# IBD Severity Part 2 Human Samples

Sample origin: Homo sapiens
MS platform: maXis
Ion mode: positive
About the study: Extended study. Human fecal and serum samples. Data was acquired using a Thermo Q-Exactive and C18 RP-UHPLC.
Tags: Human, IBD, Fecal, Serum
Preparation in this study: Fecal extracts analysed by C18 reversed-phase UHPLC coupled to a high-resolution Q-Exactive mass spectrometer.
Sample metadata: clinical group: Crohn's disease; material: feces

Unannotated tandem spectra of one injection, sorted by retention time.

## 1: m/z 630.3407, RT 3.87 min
89.059, 86
131.072, 42
133.085, 55
136.077, 48
159.089, 94
183.112, 45
237.132, 100
245.077, 42
345.236, 43
417.266, 43

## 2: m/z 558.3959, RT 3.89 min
86.096, 51
173.127, 19
199.181, 88
200.184, 21
201.123, 39
215.139, 17
227.176, 100
233.148, 33
326.244, 19
333.060, 53

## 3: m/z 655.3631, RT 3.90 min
133.086, 24
177.110, 11
180.104, 10
235.110, 9
311.078, 9
466.241, 10
652.342, 100
652.846, 46
653.343, 27
653.842, 17

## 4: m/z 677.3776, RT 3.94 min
89.060, 24
133.086, 21
177.117, 17
303.175, 17
344.181, 14
437.238, 18
674.356, 100
674.861, 48
675.363, 41
675.867, 15

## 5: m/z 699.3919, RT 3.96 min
89.060, 34
103.121, 22
133.086, 60
177.111, 41
279.133, 34
644.015, 36
696.368, 100
696.869, 76
697.373, 58
697.873, 28

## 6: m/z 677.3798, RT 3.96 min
89.059, 49
133.085, 82
137.058, 27
177.112, 53
261.134, 32
344.185, 25
430.195, 30
674.356, 100
674.868, 82
675.347, 26

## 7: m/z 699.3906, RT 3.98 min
89.060, 58
133.086, 97
177.111, 74
279.134, 31
287.143, 30
437.238, 44
644.010, 67
696.372, 100
696.868, 73
697.382, 54

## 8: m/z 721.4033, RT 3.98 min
133.087, 34
221.137, 14
316.141, 15
375.201, 15
393.201, 16
461.253, 15
710.400, 16
718.379, 99
718.885, 100
719.374, 29

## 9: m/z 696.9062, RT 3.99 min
89.060, 100
133.085, 79
177.113, 31
229.155, 25
303.172, 35
309.190, 31
375.196, 41
553.235, 25
598.198, 26
695.356, 29

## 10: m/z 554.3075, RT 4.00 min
86.098, 12
120.081, 100
121.084, 8
165.102, 38
186.095, 7
229.155, 8
248.138, 8
259.106, 15
276.134, 33
277.136, 12

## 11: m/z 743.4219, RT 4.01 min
133.086, 54
177.113, 95
446.263, 66
487.193, 25
525.282, 30
640.845, 31
644.013, 31
682.131, 27
740.896, 100
741.910, 26

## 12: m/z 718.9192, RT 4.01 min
89.059, 100
133.084, 97
177.117, 46
229.151, 85
244.127, 39
261.129, 46
316.155, 76
429.232, 53
509.821, 41
711.396, 44

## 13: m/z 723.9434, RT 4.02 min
229.154, 19
316.149, 25
401.240, 8
425.772, 8
509.818, 12
720.356, 15
721.392, 100
721.894, 51
722.386, 41
723.942, 11

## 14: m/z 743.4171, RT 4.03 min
89.062, 27
133.088, 82
177.115, 22
229.155, 50
613.355, 26
643.998, 23
740.392, 100
740.899, 90
741.400, 48
741.909, 24

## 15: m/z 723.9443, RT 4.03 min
89.059, 15
133.085, 42
229.154, 43
316.148, 27
425.774, 18
429.237, 25
720.359, 22
721.386, 100
721.893, 61
722.391, 44

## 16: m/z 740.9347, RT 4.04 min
89.060, 42
133.085, 100
229.153, 49
307.170, 49
359.142, 42
436.247, 39
463.254, 41
476.171, 38
644.010, 57
732.414, 66

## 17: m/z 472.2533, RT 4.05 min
86.097, 3
110.071, 2
124.075, 6
168.065, 6
180.102, 100
181.107, 7
303.172, 13
304.172, 3
328.127, 2
347.160, 10

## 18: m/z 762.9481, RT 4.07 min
89.060, 51
133.086, 40
140.068, 42
155.070, 56
173.081, 40
177.111, 100
187.150, 32
303.176, 32
482.300, 36
644.006, 68

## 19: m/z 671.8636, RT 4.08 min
136.075, 61
171.149, 47
199.144, 68
317.188, 12
362.205, 41
491.250, 100
491.754, 61
572.783, 71
573.284, 69
573.786, 29

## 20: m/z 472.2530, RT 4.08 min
84.080, 7
108.047, 6
124.076, 8
168.065, 10
180.102, 100
181.107, 10
303.171, 13
345.143, 9
347.164, 12
470.328, 7

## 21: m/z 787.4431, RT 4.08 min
133.088, 93
221.149, 50
303.167, 40
525.292, 69
550.366, 41
776.442, 60
784.422, 100
784.951, 92
785.310, 51
785.434, 91

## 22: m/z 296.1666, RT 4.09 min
110.060, 52
124.076, 100
125.083, 53
136.077, 22
164.069, 35
180.098, 21
214.915, 15
270.138, 18
285.161, 43
286.166, 16

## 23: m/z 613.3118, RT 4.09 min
86.095, 6
284.194, 5
321.161, 10
325.153, 19
343.165, 9
365.148, 100
366.151, 30
367.162, 7
490.230, 23
570.316, 5

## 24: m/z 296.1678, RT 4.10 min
110.060, 45
124.076, 100
125.083, 55
126.090, 12
164.071, 32
180.105, 14
211.124, 12
212.128, 10
283.146, 16
285.159, 43

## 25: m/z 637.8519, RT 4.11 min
159.090, 13
229.156, 30
304.172, 9
345.144, 7
502.234, 7
512.225, 7
583.315, 12
613.293, 7
635.282, 100
636.281, 26

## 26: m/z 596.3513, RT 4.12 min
325.156, 1
343.166, 42
344.172, 100
345.175, 30
346.177, 4
468.249, 22
469.255, 20
470.260, 6
593.332, 38
594.336, 16

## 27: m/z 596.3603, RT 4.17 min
343.165, 47
344.172, 100
345.175, 44
346.179, 5
468.247, 17
469.255, 16
470.263, 16
471.268, 5
593.329, 32
594.336, 14

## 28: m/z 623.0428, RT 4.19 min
393.972, 17
413.978, 14
415.974, 11
455.990, 14
475.993, 17
477.989, 39
540.007, 83
541.010, 10
558.015, 29
623.034, 100

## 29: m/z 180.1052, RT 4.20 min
77.037, 6
79.057, 6
104.048, 4
105.058, 6
106.065, 32
107.071, 6
120.081, 100
121.089, 32
122.092, 5

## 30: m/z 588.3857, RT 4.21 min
171.114, 2
180.105, 3
343.166, 100
344.168, 21
464.219, 2
466.240, 8
467.243, 5
468.245, 1
481.261, 2
525.298, 2
